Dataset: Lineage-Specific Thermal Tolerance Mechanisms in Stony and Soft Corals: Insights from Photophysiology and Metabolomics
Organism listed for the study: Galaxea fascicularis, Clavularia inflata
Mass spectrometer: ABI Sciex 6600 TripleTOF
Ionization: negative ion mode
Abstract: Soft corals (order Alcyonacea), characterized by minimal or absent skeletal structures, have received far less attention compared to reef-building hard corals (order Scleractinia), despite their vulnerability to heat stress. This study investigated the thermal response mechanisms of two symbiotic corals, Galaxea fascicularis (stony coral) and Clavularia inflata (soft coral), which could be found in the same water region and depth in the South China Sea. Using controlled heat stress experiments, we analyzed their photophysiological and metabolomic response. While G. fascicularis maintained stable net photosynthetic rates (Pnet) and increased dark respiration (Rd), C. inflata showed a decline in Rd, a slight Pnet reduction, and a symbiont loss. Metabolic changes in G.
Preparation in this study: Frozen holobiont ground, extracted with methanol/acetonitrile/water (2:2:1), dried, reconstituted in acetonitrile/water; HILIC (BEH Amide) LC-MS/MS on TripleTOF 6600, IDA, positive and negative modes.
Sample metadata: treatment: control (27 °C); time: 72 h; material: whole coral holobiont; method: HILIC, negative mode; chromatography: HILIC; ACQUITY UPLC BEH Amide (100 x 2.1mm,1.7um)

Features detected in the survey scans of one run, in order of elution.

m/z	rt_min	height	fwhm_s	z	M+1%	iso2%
407.205	1.90	2.8e3	18	-	-	-
284.267	1.90	2.7e3	24	-	-	-
369.224	1.90	2.5e3	16	-	-	-
197.020	1.90	2.0e3	4	-	-	-
1061.567	1.91	2.1e4	30	1	60	25
307.190	1.91	1.7e4	17	1	20	-
138.022	1.91	1.6e4	10	-	-	-
838.564	1.91	1.4e4	5	-	-	-
860.602	1.91	1.3e4	16	-	-	-
902.597	1.91	1.1e4	7	1	67	-
152.037	1.91	1.1e4	9	-	-	-
956.546	1.91	9.9e3	26	-	-	-
810.558	1.91	9.8e3	7	-	-	-
861.587	1.91	8.9e3	8	1	83	-
228.082	1.91	7.5e3	21	-	-	-
815.563	1.91	6.7e3	4	-	-	-
805.557	1.91	5.9e3	6	-	-	-
711.192	1.91	5.6e3	10	1	58	-
681.484	1.91	4.4e3	7	-	-	-
411.237	1.91	4.1e3	31	-	-	-
707.499	1.91	3.9e3	7	-	-	-
808.563	1.91	3.7e3	5	-	-	-
835.576	1.91	3.5e3	6	-	-	-
863.572	1.91	3.2e3	6	-	-	-
223.133	1.91	3.0e3	6	-	-	-
409.220	1.91	2.6e3	14	-	-	-
822.563	1.91	2.4e3	7	-	-	-
816.548	1.93	3.4e4	5	1	54	-
818.567	1.93	1.6e4	3	1	49	-
800.540	1.93	1.3e4	7	1	49	-
344.088	1.93	1.2e4	32	1	36	-
267.127	1.93	7.9e3	7	-	-	-
843.569	1.93	6.9e3	5	-	-	-
766.563	1.93	6.6e3	7	-	-	-
212.057	1.93	5.4e3	16	-	-	-
874.610	1.93	5.1e3	7	-	-	-
882.558	1.93	5.0e3	5	1	55	-
1037.558	1.93	5.0e3	7	-	-	-
797.554	1.93	4.1e3	7	-	-	-
849.586	1.93	4.0e3	4	-	-	-
